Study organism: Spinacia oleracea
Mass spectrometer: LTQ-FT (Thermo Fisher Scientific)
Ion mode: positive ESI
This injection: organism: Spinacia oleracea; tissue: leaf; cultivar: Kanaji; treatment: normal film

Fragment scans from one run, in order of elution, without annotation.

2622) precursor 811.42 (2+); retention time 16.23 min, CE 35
Peak: 308.18 / 3
Peak: 665.80 / 10
Peak: 666.57 / 15
Peak: 679.75 / 29
Peak: 680.44 / 44
Peak: 722.36 / 9
Peak: 723.01 / 10
Peak: 727.73 / 8
Peak: 736.55 / 100
Peak: 737.45 / 16
Peak: 788.06 / 16
Peak: 793.18 / 10
Peak: 793.98 / 4
Peak: 994.37 / 4
Peak: 995.42 / 3
Peak: 1065.46 / 9
Peak: 1066.41 / 6
Peak: 1164.48 / 20
Peak: 1165.45 / 13
Peak: 1166.53 / 5
Peak: 1221.49 / 11
Peak: 1222.48 / 8

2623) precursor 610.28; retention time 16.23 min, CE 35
Peak: 174.20 / 4
Peak: 192.19 / 2
Peak: 195.11 / 20
Peak: 224.21 / 3
Peak: 236.14 / 10
Peak: 336.13 / 3
Peak: 365.24 / 16
Peak: 366.17 / 4
Peak: 368.19 / 11
Peak: 369.30 / 2
Peak: 397.25 / 100
Peak: 398.26 / 26
Peak: 413.27 / 3
Peak: 434.20 / 3
Peak: 436.14 / 10
Peak: 437.21 / 3
Peak: 448.15 / 99
Peak: 449.29 / 23
Peak: 577.24 / 23
Peak: 578.28 / 10
Peak: 591.18 / 3
Peak: 592.27 / 3

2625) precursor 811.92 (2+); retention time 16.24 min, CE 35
Peak: 666.20 / 23
Peak: 667.02 / 11
Peak: 679.92 / 22
Peak: 680.55 / 66
Peak: 681.45 / 6
Peak: 722.81 / 18
Peak: 723.53 / 8
Peak: 728.05 / 9
Peak: 736.77 / 100
Peak: 737.48 / 41
Peak: 788.54 / 22
Peak: 793.37 / 5
Peak: 794.13 / 8
Peak: 995.46 / 5
Peak: 1065.40 / 5
Peak: 1066.46 / 10
Peak: 1164.67 / 13
Peak: 1165.56 / 21
Peak: 1166.49 / 9
Peak: 1221.45 / 4
Peak: 1222.51 / 14
Peak: 1223.52 / 5

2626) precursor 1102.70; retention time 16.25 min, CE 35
Peak: 339.26 / 12
Peak: 357.32 / 5
Peak: 485.27 / 18
Peak: 486.24 / 22
Peak: 487.11 / 9
Peak: 514.14 / 9
Peak: 599.38 / 5
Peak: 607.16 / 9
Peak: 608.26 / 9
Peak: 647.20 / 27
Peak: 648.39 / 27
Peak: 665.21 / 76
Peak: 666.29 / 100
Peak: 876.28 / 5
Peak: 892.22 / 7
Peak: 893.30 / 9
Peak: 971.40 / 9
Peak: 989.40 / 6
Peak: 1043.75 / 7
Peak: 1044.45 / 22
Peak: 1083.59 / 7
Peak: 1084.65 / 43

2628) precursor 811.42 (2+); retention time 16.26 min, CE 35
Peak: 308.31 / 3
Peak: 666.10 / 22
Peak: 666.92 / 4
Peak: 680.10 / 66
Peak: 680.91 / 9
Peak: 722.65 / 17
Peak: 723.46 / 3
Peak: 727.77 / 6
Peak: 736.57 / 100
Peak: 737.43 / 14
Peak: 788.05 / 15
Peak: 788.89 / 4
Peak: 793.51 / 7
Peak: 994.38 / 5
Peak: 995.40 / 3
Peak: 1065.40 / 8
Peak: 1066.45 / 6
Peak: 1164.46 / 19
Peak: 1165.47 / 15
Peak: 1166.60 / 4
Peak: 1221.51 / 11
Peak: 1222.53 / 8

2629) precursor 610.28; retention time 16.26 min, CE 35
Peak: 174.17 / 3
Peak: 192.20 / 2
Peak: 195.11 / 17
Peak: 224.17 / 2
Peak: 236.20 / 9
Peak: 336.26 / 3
Peak: 365.18 / 16
Peak: 366.23 / 5
Peak: 368.14 / 11
Peak: 369.23 / 2
Peak: 397.21 / 100
Peak: 398.22 / 22
Peak: 413.27 / 2
Peak: 434.23 / 3
Peak: 436.14 / 12
Peak: 437.19 / 3
Peak: 448.16 / 98
Peak: 449.18 / 23
Peak: 577.22 / 22
Peak: 578.23 / 8
Peak: 592.29 / 4

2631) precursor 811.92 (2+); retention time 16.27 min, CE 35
Peak: 308.24 / 4
Peak: 666.16 / 14
Peak: 667.02 / 14
Peak: 679.84 / 16
Peak: 680.60 / 61
Peak: 681.40 / 7
Peak: 722.35 / 4
Peak: 723.30 / 13
Peak: 728.35 / 10
Peak: 737.02 / 100
Peak: 737.97 / 16
Peak: 788.42 / 9
Peak: 789.07 / 10
Peak: 793.59 / 6
Peak: 1065.32 / 4
Peak: 1066.43 / 9
Peak: 1067.46 / 6
Peak: 1164.46 / 7
Peak: 1165.47 / 16
Peak: 1166.58 / 14
Peak: 1222.47 / 10
Peak: 1223.47 / 7

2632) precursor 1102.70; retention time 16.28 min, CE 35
Peak: 339.30 / 7
Peak: 485.44 / 8
Peak: 486.39 / 17
Peak: 504.38 / 7
Peak: 515.36 / 5
Peak: 607.32 / 7
Peak: 608.23 / 7
Peak: 633.38 / 6
Peak: 647.52 / 21
Peak: 648.42 / 27
Peak: 665.24 / 76
Peak: 666.26 / 100
Peak: 835.32 / 5
Peak: 874.63 / 4
Peak: 891.13 / 5
Peak: 892.24 / 8
Peak: 893.27 / 9
Peak: 971.46 / 5
Peak: 1044.33 / 22
Peak: 1074.57 / 5
Peak: 1083.95 / 14
Peak: 1084.65 / 28

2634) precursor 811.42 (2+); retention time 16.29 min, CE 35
Peak: 665.80 / 7
Peak: 666.56 / 19
Peak: 679.78 / 17
Peak: 680.46 / 68
Peak: 722.67 / 21
Peak: 723.55 / 5
Peak: 727.97 / 9
Peak: 736.70 / 100
Peak: 737.51 / 22
Peak: 788.26 / 12
Peak: 788.91 / 5
Peak: 793.23 / 7
Peak: 793.97 / 7
Peak: 995.45 / 5
Peak: 1065.31 / 7
Peak: 1066.43 / 9
Peak: 1164.46 / 15
Peak: 1165.52 / 20
Peak: 1166.59 / 5
Peak: 1221.52 / 9
Peak: 1222.53 / 13
Peak: 1223.54 / 4

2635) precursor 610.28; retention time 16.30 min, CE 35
Peak: 174.10 / 3
Peak: 195.12 / 18
Peak: 224.22 / 3
Peak: 236.25 / 8
Peak: 336.13 / 3
Peak: 365.17 / 12
Peak: 366.21 / 4
Peak: 368.12 / 11
Peak: 369.27 / 2
Peak: 397.18 / 100
Peak: 398.29 / 21
Peak: 434.23 / 3
Peak: 436.17 / 12
Peak: 437.19 / 2
Peak: 448.19 / 91
Peak: 449.17 / 23
Peak: 560.27 / 2
Peak: 577.22 / 24
Peak: 578.30 / 8
Peak: 591.24 / 2
Peak: 592.27 / 4

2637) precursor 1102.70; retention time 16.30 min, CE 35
Peak: 339.24 / 9
Peak: 340.23 / 4
Peak: 485.41 / 15
Peak: 486.25 / 22
Peak: 487.19 / 7
Peak: 504.13 / 7
Peak: 514.05 / 5
Peak: 607.31 / 9
Peak: 608.23 / 10
Peak: 632.45 / 4
Peak: 633.32 / 4
Peak: 647.22 / 18
Peak: 648.37 / 22
Peak: 665.20 / 61
Peak: 666.24 / 100
Peak: 874.37 / 4
Peak: 892.38 / 5
Peak: 893.45 / 9
Peak: 971.46 / 4
Peak: 1044.26 / 29
Peak: 1083.37 / 5
Peak: 1084.54 / 39

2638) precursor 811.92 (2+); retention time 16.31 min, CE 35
Peak: 666.26 / 26
Peak: 667.00 / 12
Peak: 680.15 / 71
Peak: 680.99 / 40
Peak: 722.79 / 21
Peak: 723.45 / 12
Peak: 727.78 / 5
Peak: 728.50 / 7
Peak: 736.75 / 100
Peak: 737.48 / 67
Peak: 788.33 / 11
Peak: 788.95 / 15
Peak: 793.96 / 12
Peak: 995.41 / 6
Peak: 1065.35 / 5
Peak: 1066.42 / 13
Peak: 1067.43 / 6
Peak: 1164.54 / 11
Peak: 1165.53 / 26
Peak: 1166.49 / 11
Peak: 1222.53 / 15
Peak: 1223.50 / 8

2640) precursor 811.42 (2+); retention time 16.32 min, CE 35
Peak: 666.07 / 22
Peak: 667.01 / 5
Peak: 680.08 / 71
Peak: 680.96 / 12
Peak: 722.30 / 9
Peak: 723.11 / 14
Peak: 727.69 / 7
Peak: 736.56 / 100
Peak: 737.44 / 19
Peak: 788.10 / 17
Peak: 788.83 / 5
Peak: 792.95 / 5
Peak: 793.58 / 8
Peak: 994.40 / 5
Peak: 995.46 / 3
Peak: 1065.41 / 10
Peak: 1066.44 / 6
Peak: 1164.47 / 20
Peak: 1165.50 / 16
Peak: 1166.47 / 5
Peak: 1221.51 / 10
Peak: 1222.55 / 9

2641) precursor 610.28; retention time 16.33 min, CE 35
Peak: 174.12 / 4
Peak: 192.15 / 2
Peak: 195.12 / 19
Peak: 224.20 / 3
Peak: 236.20 / 9
Peak: 348.28 / 2
Peak: 365.27 / 13
Peak: 366.26 / 5
Peak: 368.18 / 10
Peak: 369.23 / 2
Peak: 397.19 / 94
Peak: 398.22 / 23
Peak: 413.29 / 2
Peak: 434.25 / 2
Peak: 436.18 / 11
Peak: 437.22 / 3
Peak: 448.22 / 100
Peak: 449.26 / 20
Peak: 577.24 / 22
Peak: 578.24 / 7
Peak: 591.35 / 3
Peak: 592.25 / 3

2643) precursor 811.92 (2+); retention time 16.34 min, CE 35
Peak: 665.76 / 5
Peak: 666.56 / 29
Peak: 680.20 / 70
Peak: 680.98 / 42
Peak: 722.69 / 13
Peak: 723.48 / 12
Peak: 728.12 / 10
Peak: 736.74 / 100
Peak: 737.44 / 56
Peak: 788.48 / 25
Peak: 789.39 / 5
Peak: 793.60 / 13
Peak: 794.37 / 6
Peak: 995.39 / 5
Peak: 1065.49 / 8
Peak: 1066.51 / 10
Peak: 1164.44 / 11
Peak: 1165.48 / 26
Peak: 1166.48 / 11
Peak: 1221.49 / 5
Peak: 1222.48 / 14
Peak: 1223.52 / 6

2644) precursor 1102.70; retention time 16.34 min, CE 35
Peak: 339.18 / 7
Peak: 340.29 / 5
Peak: 485.19 / 15
Peak: 486.31 / 25
Peak: 504.26 / 6
Peak: 537.23 / 5
Peak: 607.34 / 15
Peak: 608.24 / 8
Peak: 647.28 / 17
Peak: 648.33 / 34
Peak: 665.25 / 68
Peak: 666.27 / 100
Peak: 746.24 / 5
Peak: 834.54 / 6
Peak: 874.30 / 6
Peak: 875.49 / 5
Peak: 892.51 / 7
Peak: 893.42 / 6
Peak: 971.68 / 5
Peak: 989.44 / 7
Peak: 1044.24 / 25
Peak: 1084.59 / 33

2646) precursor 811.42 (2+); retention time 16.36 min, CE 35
Peak: 666.07 / 20
Peak: 666.82 / 4
Peak: 680.07 / 65
Peak: 680.96 / 11
Peak: 722.32 / 8
Peak: 723.08 / 13
Peak: 727.67 / 4
Peak: 736.63 / 100
Peak: 737.52 / 18
Peak: 787.92 / 8
Peak: 788.53 / 10
Peak: 793.13 / 9
Peak: 793.98 / 5
Peak: 994.47 / 5
Peak: 995.56 / 4
Peak: 1065.38 / 7
Peak: 1066.39 / 6
Peak: 1164.47 / 19
Peak: 1165.45 / 16
Peak: 1166.51 / 6
Peak: 1221.56 / 8
Peak: 1222.60 / 8

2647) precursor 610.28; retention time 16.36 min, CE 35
Peak: 174.13 / 3
Peak: 192.18 / 3
Peak: 195.08 / 17
Peak: 224.25 / 2
Peak: 236.13 / 7
Peak: 336.17 / 2
Peak: 348.37 / 2
Peak: 365.20 / 15
Peak: 366.23 / 6
Peak: 368.16 / 13
Peak: 369.19 / 4
Peak: 397.18 / 97
Peak: 398.22 / 25
Peak: 434.17 / 3
Peak: 436.12 / 14
Peak: 437.23 / 2
Peak: 448.20 / 100
Peak: 449.22 / 26
Peak: 577.22 / 24
Peak: 578.21 / 7
Peak: 591.22 / 3
Peak: 592.12 / 4

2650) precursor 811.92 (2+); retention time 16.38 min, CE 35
Peak: 666.24 / 19
Peak: 667.00 / 7
Peak: 679.90 / 19
Peak: 680.61 / 52
Peak: 722.44 / 3
Peak: 723.07 / 14
Peak: 728.17 / 6
Peak: 736.92 / 100
Peak: 737.91 / 8
Peak: 788.28 / 11
Peak: 788.97 / 9
Peak: 793.67 / 8
Peak: 995.45 / 4
Peak: 1065.42 / 4
Peak: 1066.49 / 8
Peak: 1067.56 / 3
Peak: 1164.46 / 8
Peak: 1165.51 / 18
Peak: 1166.49 / 9
Peak: 1221.67 / 5
Peak: 1222.56 / 10
Peak: 1223.49 / 5

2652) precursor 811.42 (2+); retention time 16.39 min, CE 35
Peak: 666.05 / 21
Peak: 666.93 / 4
Peak: 679.77 / 36
Peak: 680.50 / 49
Peak: 722.71 / 17
Peak: 723.47 / 5
Peak: 727.63 / 5
Peak: 736.61 / 100
Peak: 737.42 / 15
Peak: 788.15 / 15
Peak: 789.12 / 4
Peak: 793.10 / 6
Peak: 994.44 / 4
Peak: 995.42 / 3
Peak: 1065.37 / 9
Peak: 1066.44 / 6
Peak: 1164.49 / 19
Peak: 1165.48 / 15
Peak: 1166.42 / 4
Peak: 1221.53 / 10
Peak: 1222.56 / 9
Peak: 1223.51 / 4

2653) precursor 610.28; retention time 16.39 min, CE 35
Peak: 174.15 / 3
Peak: 195.08 / 19
Peak: 224.21 / 2
Peak: 236.17 / 10
Peak: 336.21 / 3
Peak: 348.11 / 2
Peak: 365.19 / 14
Peak: 366.18 / 6
Peak: 368.18 / 13
Peak: 369.23 / 3
Peak: 397.21 / 100
Peak: 398.23 / 27
Peak: 413.30 / 2
Peak: 434.21 / 4
Peak: 436.13 / 12
Peak: 437.10 / 2
Peak: 448.17 / 100
Peak: 449.25 / 24
Peak: 577.21 / 24
Peak: 578.21 / 9
Peak: 591.30 / 4
Peak: 592.30 / 5

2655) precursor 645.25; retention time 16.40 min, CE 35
Peak: 267.17 / 25
Peak: 285.21 / 32
Peak: 303.11 / 100
Peak: 447.19 / 2
Peak: 464.97 / 67
Peak: 483.15 / 3
Peak: 626.39 / 7
Peak: 627.02 / 22

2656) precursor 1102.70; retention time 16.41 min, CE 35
Peak: 339.13 / 5
Peak: 340.19 / 4
Peak: 485.37 / 21
Peak: 486.28 / 23
Peak: 504.25 / 5
Peak: 505.24 / 9
Peak: 515.20 / 5
Peak: 607.19 / 9
Peak: 608.37 / 9
Peak: 620.33 / 4
Peak: 647.32 / 26
Peak: 648.23 / 24
Peak: 665.21 / 88
Peak: 666.32 / 100
Peak: 778.58 / 4
Peak: 892.34 / 9
Peak: 893.19 / 9
Peak: 971.45 / 8
Peak: 1043.37 / 10
Peak: 1044.33 / 30
Peak: 1083.57 / 9
Peak: 1084.50 / 35

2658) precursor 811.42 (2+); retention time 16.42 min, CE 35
Peak: 666.10 / 38
Peak: 667.00 / 6
Peak: 680.08 / 100
Peak: 680.97 / 17
Peak: 722.67 / 24
Peak: 723.45 / 7
Peak: 727.79 / 8
Peak: 736.29 / 75
Peak: 736.98 / 85
Peak: 788.09 / 23
Peak: 788.96 / 4
Peak: 793.12 / 12
Peak: 794.00 / 4
Peak: 994.39 / 8
Peak: 995.35 / 4
Peak: 1065.35 / 11
Peak: 1066.36 / 10
Peak: 1164.48 / 25
Peak: 1165.52 / 23
Peak: 1166.50 / 6
Peak: 1221.51 / 15
Peak: 1222.48 / 13

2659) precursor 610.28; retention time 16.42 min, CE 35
Peak: 174.27 / 3
Peak: 192.18 / 2
Peak: 195.17 / 18
Peak: 224.20 / 3
Peak: 236.17 / 9
Peak: 336.21 / 2
Peak: 348.23 / 2
Peak: 365.23 / 13
Peak: 366.27 / 5
Peak: 368.15 / 13
Peak: 369.20 / 3
Peak: 397.19 / 97
Peak: 398.17 / 24
Peak: 434.22 / 3
Peak: 436.08 / 13
Peak: 437.20 / 2
Peak: 448.14 / 100
Peak: 449.23 / 21
Peak: 577.25 / 24
Peak: 578.32 / 7
Peak: 591.30 / 3
Peak: 592.30 / 3

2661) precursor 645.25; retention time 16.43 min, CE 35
Peak: 239.18 / 4
Peak: 267.20 / 33
Peak: 285.17 / 39
Peak: 303.15 / 100
Peak: 447.28 / 3
Peak: 465.12 / 81
Peak: 483.24 / 2
Peak: 626.78 / 32

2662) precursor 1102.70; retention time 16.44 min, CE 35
Peak: 339.20 / 9
Peak: 391.20 / 8
Peak: 485.24 / 24
Peak: 486.25 / 26
Peak: 487.15 / 11
Peak: 505.32 / 8
Peak: 537.25 / 5
Peak: 607.37 / 14
Peak: 608.34 / 14
Peak: 632.15 / 5
Peak: 647.14 / 23
Peak: 648.24 / 35
Peak: 665.22 / 88
Peak: 666.28 / 100
Peak: 834.87 / 8
Peak: 891.16 / 7
Peak: 892.27 / 10
Peak: 893.19 / 5
Peak: 971.53 / 9
Peak: 989.30 / 13
Peak: 1044.35 / 38
Peak: 1084.41 / 56

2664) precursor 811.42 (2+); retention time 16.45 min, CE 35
Peak: 666.09 / 21
Peak: 667.02 / 6
Peak: 679.79 / 27
Peak: 680.41 / 46
Peak: 681.48 / 3
Peak: 722.68 / 14
Peak: 723.44 / 3
Peak: 727.60 / 3
Peak: 736.62 / 100
Peak: 737.53 / 13
Peak: 788.24 / 17
Peak: 793.08 / 6
Peak: 793.94 / 4
Peak: 994.41 / 4
Peak: 995.48 / 3
Peak: 1065.34 / 7
Peak: 1066.46 / 6
Peak: 1164.50 / 15
Peak: 1165.49 / 12
Peak: 1166.55 / 5
Peak: 1221.49 / 10
Peak: 1222.54 / 7

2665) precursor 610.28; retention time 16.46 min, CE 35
Peak: 174.13 / 2
Peak: 192.14 / 2
Peak: 195.09 / 16
Peak: 224.26 / 3
Peak: 236.21 / 9
Peak: 336.28 / 2
Peak: 348.35 / 3
Peak: 365.23 / 13
Peak: 366.28 / 4
Peak: 368.17 / 13
Peak: 369.24 / 2
Peak: 397.26 / 100
Peak: 398.23 / 23
Peak: 434.24 / 2
Peak: 436.14 / 12
Peak: 448.19 / 95
Peak: 449.30 / 21
Peak: 577.19 / 20
Peak: 578.25 / 9
Peak: 591.22 / 3
Peak: 592.12 / 3

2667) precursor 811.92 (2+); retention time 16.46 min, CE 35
Peak: 666.25 / 22
Peak: 667.01 / 11
Peak: 680.20 / 69
Peak: 680.98 / 35
Peak: 722.78 / 19
Peak: 723.54 / 10
Peak: 727.74 / 6
Peak: 728.49 / 6
Peak: 736.72 / 100
Peak: 737.47 / 50
Peak: 788.57 / 26
Peak: 793.21 / 5
Peak: 793.99 / 8
Peak: 995.48 / 6
Peak: 1065.40 / 6
Peak: 1066.45 / 10
Peak: 1164.48 / 11
Peak: 1165.47 / 28
Peak: 1166.48 / 11
Peak: 1221.46 / 5
Peak: 1222.54 / 14
Peak: 1223.53 / 7

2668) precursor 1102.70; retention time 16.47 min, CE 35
Peak: 339.17 / 8
Peak: 372.19 / 5
Peak: 391.19 / 7
Peak: 485.24 / 13
Peak: 486.17 / 23
Peak: 487.17 / 8
Peak: 504.14 / 7
Peak: 514.29 / 4
Peak: 536.27 / 4
Peak: 607.29 / 7
Peak: 608.26 / 14
Peak: 633.30 / 6
Peak: 647.21 / 22
Peak: 648.33 / 16
Peak: 665.28 / 85
Peak: 666.36 / 100
Peak: 860.16 / 8
Peak: 892.52 / 18
Peak: 989.42 / 9
Peak: 1043.62 / 8
Peak: 1044.49 / 32
Peak: 1084.47 / 43

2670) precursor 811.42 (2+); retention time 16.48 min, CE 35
Peak: 666.02 / 30
Peak: 666.81 / 6
Peak: 679.74 / 49
Peak: 680.47 / 72
Peak: 722.64 / 28
Peak: 723.49 / 6
Peak: 727.63 / 10
Peak: 736.31 / 86
Peak: 736.97 / 100
Peak: 788.13 / 27
Peak: 788.93 / 7
Peak: 793.17 / 12
Peak: 794.03 / 8
Peak: 994.37 / 7
Peak: 995.44 / 5
Peak: 1065.36 / 13
Peak: 1066.42 / 8
Peak: 1164.44 / 29
Peak: 1165.44 / 24
Peak: 1221.45 / 14
Peak: 1222.48 / 12
Peak: 1223.49 / 5

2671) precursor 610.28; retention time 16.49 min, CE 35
Peak: 174.13 / 3
Peak: 195.14 / 19
Peak: 224.21 / 3
Peak: 236.16 / 9
Peak: 336.33 / 2
Peak: 348.30 / 2
Peak: 365.22 / 15
Peak: 366.31 / 6
Peak: 368.14 / 12
Peak: 369.23 / 3
Peak: 380.25 / 2
Peak: 397.19 / 100
Peak: 398.32 / 23
Peak: 434.23 / 2
Peak: 436.04 / 14
Peak: 437.26 / 3
Peak: 448.14 / 99
Peak: 449.18 / 23
Peak: 577.27 / 25
Peak: 578.24 / 9
Peak: 591.21 / 3
Peak: 592.19 / 3

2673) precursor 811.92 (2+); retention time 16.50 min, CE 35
Peak: 308.24 / 5
Peak: 666.16 / 14
Peak: 666.91 / 22
Peak: 680.17 / 49
Peak: 680.94 / 68
Peak: 723.08 / 31
Peak: 728.55 / 10
Peak: 736.65 / 51
Peak: 737.29 / 100
Peak: 737.94 / 20
Peak: 788.74 / 28
Peak: 793.76 / 7
Peak: 794.50 / 7
Peak: 1066.41 / 11
Peak: 1067.37 / 8
Peak: 1164.48 / 9
Peak: 1165.47 / 22
Peak: 1166.45 / 21
Peak: 1167.41 / 5
Peak: 1221.53 / 6
Peak: 1222.51 / 12
Peak: 1223.45 / 12

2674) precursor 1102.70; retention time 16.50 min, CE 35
Peak: 339.20 / 11
Peak: 340.28 / 3
Peak: 485.32 / 11
Peak: 486.34 / 19
Peak: 487.24 / 7
Peak: 504.36 / 4
Peak: 598.24 / 3
Peak: 607.20 / 10
Peak: 608.27 / 8
Peak: 632.27 / 4
Peak: 647.27 / 10
Peak: 648.36 / 31
Peak: 665.25 / 59
Peak: 666.28 / 100
Peak: 746.40 / 3
Peak: 875.31 / 5
Peak: 892.34 / 8
Peak: 893.44 / 12
Peak: 971.54 / 3
Peak: 989.46 / 3
Peak: 1044.45 / 33
Peak: 1084.52 / 37

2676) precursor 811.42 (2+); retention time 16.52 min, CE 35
Peak: 308.21 / 5
Peak: 538.10 / 3
Peak: 665.80 / 12
Peak: 666.49 / 14
Peak: 680.07 / 70
Peak: 680.84 / 12
Peak: 722.34 / 9
Peak: 723.03 / 12
Peak: 727.60 / 6
Peak: 736.55 / 100
Peak: 737.40 / 19
Peak: 788.04 / 17
Peak: 789.00 / 4
Peak: 793.53 / 8
Peak: 994.47 / 5
Peak: 1065.37 / 8
Peak: 1066.39 / 5
Peak: 1164.46 / 21
Peak: 1165.50 / 14
Peak: 1166.52 / 3
Peak: 1221.47 / 11
Peak: 1222.50 / 9

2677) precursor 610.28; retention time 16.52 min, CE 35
Peak: 174.20 / 3
Peak: 195.13 / 18
Peak: 196.22 / 3
Peak: 224.23 / 4
Peak: 236.13 / 11
Peak: 336.17 / 3
Peak: 348.24 / 3
Peak: 365.22 / 14
Peak: 366.20 / 5
Peak: 368.21 / 11
Peak: 369.31 / 2
Peak: 397.23 / 99
Peak: 398.29 / 25
Peak: 434.21 / 3
Peak: 436.09 / 13
Peak: 437.30 / 4
Peak: 448.17 / 100
Peak: 449.26 / 28
Peak: 577.20 / 25
Peak: 578.31 / 10
Peak: 592.29 / 4

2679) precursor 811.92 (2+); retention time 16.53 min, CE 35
Peak: 666.21 / 15
Peak: 666.94 / 9
Peak: 680.25 / 52
Peak: 681.05 / 22
Peak: 722.79 / 12
Peak: 723.50 / 6
Peak: 728.10 / 7
Peak: 736.95 / 100
Peak: 737.95 / 8
Peak: 788.31 / 12
Peak: 789.01 / 6
Peak: 793.70 / 7
Peak: 994.47 / 3
Peak: 995.43 / 4
Peak: 1065.40 / 4
Peak: 1066.45 / 7
Peak: 1164.65 / 9
Peak: 1165.57 / 17
Peak: 1166.54 / 8
Peak: 1221.59 / 4
Peak: 1222.49 / 8
Peak: 1223.45 / 5

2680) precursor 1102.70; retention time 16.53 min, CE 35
Peak: 339.26 / 7
Peak: 391.38 / 4
Peak: 485.26 / 17
Peak: 486.28 / 12
Peak: 487.13 / 7
Peak: 504.29 / 5
Peak: 505.07 / 6
Peak: 515.37 / 4
Peak: 607.20 / 6
Peak: 608.33 / 6
Peak: 632.46 / 4
Peak: 647.25 / 21
Peak: 648.28 / 27
Peak: 665.26 / 69
Peak: 666.32 / 100
Peak: 859.08 / 3
Peak: 892.35 / 10
Peak: 893.38 / 9
Peak: 971.54 / 7
Peak: 989.36 / 7
Peak: 1044.29 / 19
Peak: 1084.48 / 26

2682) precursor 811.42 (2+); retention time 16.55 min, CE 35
Peak: 666.08 / 20
Peak: 666.94 / 3
Peak: 679.83 / 39
Peak: 680.45 / 36
Peak: 722.65 / 19
Peak: 723.54 / 5
Peak: 727.71 / 7
Peak: 728.43 / 4
Peak: 736.56 / 100
Peak: 737.45 / 18
Peak: 787.79 / 8
Peak: 788.68 / 12
Peak: 793.09 / 6
Peak: 793.85 / 5
Peak: 994.40 / 5
Peak: 1065.37 / 8
Peak: 1066.35 / 6
Peak: 1164.51 / 21
Peak: 1165.46 / 15
Peak: 1166.53 / 4
Peak: 1221.48 / 11
Peak: 1222.48 / 7

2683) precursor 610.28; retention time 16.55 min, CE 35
Peak: 174.12 / 3
Peak: 195.09 / 17
Peak: 224.29 / 2
Peak: 236.13 / 9
Peak: 365.21 / 13
Peak: 366.19 / 5
Peak: 368.21 / 10
Peak: 369.30 / 2
Peak: 397.21 / 99
Peak: 398.21 / 25
Peak: 413.25 / 3
Peak: 434.17 / 3
Peak: 436.06 / 12
Peak: 437.11 / 2
Peak: 448.17 / 100
Peak: 449.28 / 24
Peak: 577.28 / 23
Peak: 578.38 / 8
Peak: 592.26 / 3

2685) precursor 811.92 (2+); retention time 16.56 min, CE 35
Peak: 666.24 / 22
Peak: 666.99 / 9
Peak: 680.26 / 72
Peak: 681.05 / 26
Peak: 722.44 / 4
Peak: 723.15 / 19
Peak: 728.05 / 11
Peak: 736.77 / 100
Peak: 737.53 / 42
Peak: 788.35 / 18
Peak: 788.99 / 8
Peak: 793.69 / 12
Peak: 995.41 / 6
Peak: 1065.40 / 5
Peak: 1066.39 / 12
Peak: 1067.47 / 4
Peak: 1164.47 / 11
Peak: 1165.47 / 25
Peak: 1166.45 / 8
Peak: 1221.49 / 5
Peak: 1222.52 / 14
Peak: 1223.49 / 5

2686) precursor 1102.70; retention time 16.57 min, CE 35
Peak: 339.31 / 11
Peak: 391.11 / 5
Peak: 485.25 / 24
Peak: 486.19 / 17
Peak: 487.17 / 8
Peak: 504.26 / 5
Peak: 505.38 / 9
Peak: 607.32 / 8
Peak: 608.37 / 13
Peak: 632.34 / 5
Peak: 647.26 / 23
Peak: 648.27 / 26
Peak: 665.28 / 86
Peak: 666.27 / 100
Peak: 835.26 / 5
Peak: 875.23 / 5
Peak: 892.29 / 8
Peak: 893.42 / 15
Peak: 989.27 / 6
Peak: 1044.18 / 36
Peak: 1083.64 / 6
Peak: 1084.52 / 34

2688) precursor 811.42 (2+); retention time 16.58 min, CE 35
Peak: 439.24 / 5
Peak: 666.13 / 25
Peak: 667.05 / 7
Peak: 680.14 / 79
Peak: 680.94 / 19
Peak: 722.68 / 18
Peak: 723.55 / 7
Peak: 727.87 / 8
Peak: 736.66 / 100
Peak: 737.46 / 31
Peak: 787.80 / 5
Peak: 788.59 / 26
Peak: 793.02 / 7
Peak: 793.81 / 9
Peak: 995.51 / 5
Peak: 1065.41 / 8
Peak: 1066.39 / 10
Peak: 1164.50 / 16
Peak: 1165.51 / 26
Peak: 1166.49 / 7
Peak: 1221.56 / 10
Peak: 1222.50 / 14

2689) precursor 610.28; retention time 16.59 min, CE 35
Peak: 174.18 / 3
Peak: 192.16 / 2
Peak: 195.17 / 18
Peak: 196.18 / 2
Peak: 224.19 / 4
Peak: 236.16 / 9
Peak: 336.17 / 2
Peak: 348.15 / 2
Peak: 365.29 / 16
Peak: 366.25 / 5
Peak: 368.09 / 12
Peak: 369.23 / 3
Peak: 397.18 / 95
Peak: 398.18 / 26
Peak: 434.14 / 3
Peak: 436.19 / 12
Peak: 437.25 / 2
Peak: 448.22 / 100
Peak: 449.18 / 27
Peak: 577.23 / 21
Peak: 578.24 / 8
Peak: 592.24 / 3

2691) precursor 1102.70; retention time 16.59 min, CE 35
Peak: 339.20 / 7
Peak: 391.48 / 4
Peak: 485.33 / 17
Peak: 486.25 / 20
Peak: 487.19 / 4
Peak: 505.30 / 4
Peak: 514.23 / 6
Peak: 515.41 / 6
Peak: 607.24 / 13
Peak: 608.33 / 8
Peak: 647.23 / 20
Peak: 648.29 / 30
Peak: 665.23 / 76
Peak: 666.30 / 100
Peak: 746.37 / 4
Peak: 874.31 / 5
Peak: 892.54 / 14
Peak: 893.31 / 8
Peak: 970.91 / 4
Peak: 989.50 / 5
Peak: 1044.34 / 28
Peak: 1084.37 / 31

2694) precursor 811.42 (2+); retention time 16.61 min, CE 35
Peak: 308.14 / 5
Peak: 666.11 / 36
Peak: 666.94 / 6
Peak: 680.02 / 100
Peak: 680.89 / 13
Peak: 722.67 / 27
Peak: 723.47 / 8
Peak: 727.69 / 11
Peak: 736.30 / 75
Peak: 737.04 / 87
Peak: 788.12 / 29
Peak: 788.99 / 7
Peak: 793.14 / 10
Peak: 793.95 / 6
Peak: 994.50 / 6
Peak: 1065.40 / 12
Peak: 1066.45 / 8
Peak: 1164.43 / 26
Peak: 1165.45 / 21
Peak: 1166.43 / 7
Peak: 1221.50 / 15
Peak: 1222.57 / 14

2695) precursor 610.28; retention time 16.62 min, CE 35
Peak: 174.03 / 3
Peak: 195.11 / 18
Peak: 224.18 / 3
Peak: 236.18 / 9
Peak: 336.29 / 2
Peak: 348.17 / 2
Peak: 365.19 / 14
Peak: 366.23 / 7
Peak: 368.16 / 12
Peak: 369.26 / 2
Peak: 397.19 / 100
Peak: 398.21 / 25
Peak: 413.27 / 2
Peak: 434.18 / 3
Peak: 436.08 / 14
Peak: 437.18 / 3
Peak: 448.18 / 93
Peak: 449.15 / 24
Peak: 577.20 / 21
Peak: 578.25 / 10
Peak: 592.27 / 3

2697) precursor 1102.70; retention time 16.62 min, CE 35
Peak: 339.15 / 7
Peak: 340.21 / 5
Peak: 357.21 / 5
Peak: 391.16 / 6
Peak: 485.15 / 21
Peak: 486.25 / 29
Peak: 504.07 / 6
Peak: 607.21 / 12
Peak: 608.36 / 8
Peak: 619.21 / 4
Peak: 632.20 / 6
Peak: 633.29 / 6
Peak: 647.30 / 27
Peak: 648.44 / 18
Peak: 665.15 / 89
Peak: 666.36 / 100
Peak: 746.39 / 7
Peak: 835.47 / 5
Peak: 892.32 / 5
Peak: 893.38 / 6
Peak: 1044.42 / 24
Peak: 1084.41 / 33

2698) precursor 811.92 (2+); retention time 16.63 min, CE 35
Peak: 308.17 / 3
Peak: 666.20 / 20
Peak: 667.04 / 11
Peak: 679.85 / 20
Peak: 680.65 / 73
Peak: 723.00 / 25
Peak: 728.05 / 9
Peak: 736.77 / 100
Peak: 737.52 / 38
Peak: 788.55 / 25
Peak: 793.25 / 4
Peak: 793.95 / 9
Peak: 995.36 / 5
Peak: 1065.44 / 6
Peak: 1066.41 / 11
Peak: 1067.42 / 5
Peak: 1164.40 / 10
Peak: 1165.47 / 23
Peak: 1166.46 / 10
Peak: 1221.50 / 5
Peak: 1222.51 / 12
Peak: 1223.45 / 5

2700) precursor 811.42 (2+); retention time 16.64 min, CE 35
Peak: 308.19 / 3
Peak: 666.09 / 21
Peak: 666.92 / 4
Peak: 680.09 / 67
Peak: 680.92 / 10
Peak: 722.34 / 8
Peak: 723.03 / 13
Peak: 727.64 / 4
Peak: 736.57 / 100
Peak: 737.46 / 19
Peak: 788.07 / 16
Peak: 788.94 / 4
Peak: 793.10 / 7
Peak: 793.98 / 6
Peak: 994.32 / 5
Peak: 1065.43 / 10
Peak: 1066.44 / 5
Peak: 1164.47 / 20
Peak: 1165.49 / 14
Peak: 1166.52 / 5
Peak: 1221.54 / 8
Peak: 1222.54 / 9

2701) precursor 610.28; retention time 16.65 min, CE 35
Peak: 174.25 / 2
Peak: 192.11 / 2
Peak: 195.09 / 16
Peak: 224.14 / 3
Peak: 236.13 / 8
Peak: 336.17 / 2
Peak: 365.24 / 13
Peak: 366.23 / 5
Peak: 368.18 / 13
Peak: 369.20 / 2
Peak: 397.25 / 94
Peak: 398.28 / 22
Peak: 413.26 / 2
Peak: 434.18 / 3
Peak: 436.15 / 11
Peak: 437.23 / 3
Peak: 448.16 / 100
Peak: 449.31 / 22
Peak: 577.23 / 23
Peak: 578.26 / 10
Peak: 592.25 / 3

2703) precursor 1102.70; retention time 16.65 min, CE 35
Peak: 339.13 / 7
Peak: 485.39 / 20
Peak: 486.27 / 19
Peak: 487.25 / 6
Peak: 505.25 / 5
Peak: 514.20 / 6
Peak: 537.24 / 5
Peak: 599.07 / 5
Peak: 607.37 / 10
Peak: 608.21 / 13
Peak: 647.12 / 19
Peak: 648.29 / 34
Peak: 665.26 / 65
Peak: 666.21 / 100
Peak: 834.41 / 6
Peak: 892.51 / 9
Peak: 893.51 / 6
Peak: 971.53 / 9
Peak: 1043.69 / 5
Peak: 1044.49 / 32
Peak: 1074.49 / 5
Peak: 1084.57 / 35

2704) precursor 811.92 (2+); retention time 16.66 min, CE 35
Peak: 666.19 / 17
Peak: 666.99 / 10
Peak: 679.89 / 19
Peak: 680.57 / 49
Peak: 681.46 / 6
Peak: 722.78 / 11
Peak: 723.55 / 8
Peak: 728.01 / 7
Peak: 736.98 / 100
Peak: 737.96 / 10
Peak: 788.62 / 16
Peak: 793.27 / 3
Peak: 793.96 / 7
Peak: 995.43 / 5
Peak: 1065.42 / 4
Peak: 1066.39 / 8
Peak: 1164.60 / 8
Peak: 1165.54 / 19
Peak: 1166.45 / 8
Peak: 1221.62 / 4
Peak: 1222.52 / 9
Peak: 1223.49 / 8

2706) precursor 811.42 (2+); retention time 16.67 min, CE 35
Peak: 308.23 / 3
Peak: 665.83 / 14
Peak: 666.55 / 14
Peak: 680.10 / 74
Peak: 681.01 / 10
Peak: 722.30 / 11
Peak: 723.01 / 12
Peak: 727.68 / 7
Peak: 736.58 / 100
Peak: 737.46 / 17
Peak: 787.77 / 9
Peak: 788.52 / 11
Peak: 793.18 / 7
Peak: 793.92 / 6
Peak: 994.38 / 5
Peak: 1065.40 / 9
Peak: 1066.39 / 5
Peak: 1164.45 / 21
Peak: 1165.51 / 15
Peak: 1166.56 / 5
Peak: 1221.47 / 11
Peak: 1222.56 / 11

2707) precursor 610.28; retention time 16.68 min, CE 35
Peak: 174.19 / 4
Peak: 192.21 / 2
Peak: 195.19 / 17
Peak: 224.11 / 2
Peak: 236.12 / 9
Peak: 336.13 / 2
Peak: 365.19 / 14
Peak: 366.14 / 4
Peak: 368.10 / 9
Peak: 397.19 / 98
Peak: 398.24 / 22
Peak: 404.26 / 2
Peak: 413.36 / 2
Peak: 434.29 / 3
Peak: 436.05 / 14
Peak: 437.20 / 3
Peak: 448.17 / 100
Peak: 449.19 / 24
Peak: 577.22 / 24
Peak: 578.26 / 9
Peak: 591.26 / 2
Peak: 592.25 / 3

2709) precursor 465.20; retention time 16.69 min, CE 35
Peak: 201.11 / 8
Peak: 219.21 / 11
Peak: 247.11 / 2
Peak: 348.10 / 14
Peak: 401.05 / 3
Peak: 429.13 / 16
Peak: 447.12 / 100

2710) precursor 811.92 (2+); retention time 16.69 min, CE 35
Peak: 308.22 / 3
Peak: 666.21 / 15
Peak: 666.99 / 9
Peak: 680.16 / 46
Peak: 680.97 / 24
Peak: 722.81 / 13
Peak: 723.46 / 7
Peak: 728.10 / 7
Peak: 736.91 / 100
Peak: 737.94 / 8
Peak: 788.59 / 18
Peak: 793.26 / 4
Peak: 793.95 / 6
Peak: 995.53 / 4
Peak: 1065.36 / 4
Peak: 1066.42 / 8
Peak: 1164.46 / 8
Peak: 1165.47 / 16
Peak: 1166.46 / 8
Peak: 1221.50 / 4
Peak: 1222.44 / 9
Peak: 1223.42 / 5

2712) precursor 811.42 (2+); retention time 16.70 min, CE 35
Peak: 308.21 / 2
Peak: 666.12 / 19
Peak: 666.96 / 4
Peak: 680.08 / 63
Peak: 680.94 / 6
Peak: 722.61 / 16
Peak: 727.66 / 6
Peak: 728.51 / 3
Peak: 736.58 / 100
Peak: 737.43 / 17
Peak: 788.04 / 16
Peak: 788.92 / 3
Peak: 793.19 / 7
Peak: 794.21 / 3
Peak: 994.37 / 4
Peak: 1065.43 / 8
Peak: 1066.45 / 5
Peak: 1164.44 / 18
Peak: 1165.43 / 16
Peak: 1166.44 / 4
Peak: 1221.48 / 9
Peak: 1222.56 / 9

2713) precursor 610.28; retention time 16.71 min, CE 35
Peak: 174.10 / 4
Peak: 192.05 / 2
Peak: 195.11 / 18
Peak: 224.16 / 2
Peak: 236.16 / 9
Peak: 348.17 / 2
Peak: 365.20 / 15
Peak: 366.32 / 6
Peak: 368.19 / 12
Peak: 369.31 / 3
Peak: 397.23 / 98
Peak: 398.22 / 25
Peak: 413.29 / 2
Peak: 434.18 / 4
Peak: 436.07 / 13
Peak: 437.20 / 3
Peak: 448.15 / 100
Peak: 449.16 / 23
Peak: 577.23 / 25
Peak: 578.23 / 9
Peak: 591.23 / 2
Peak: 592.20 / 3
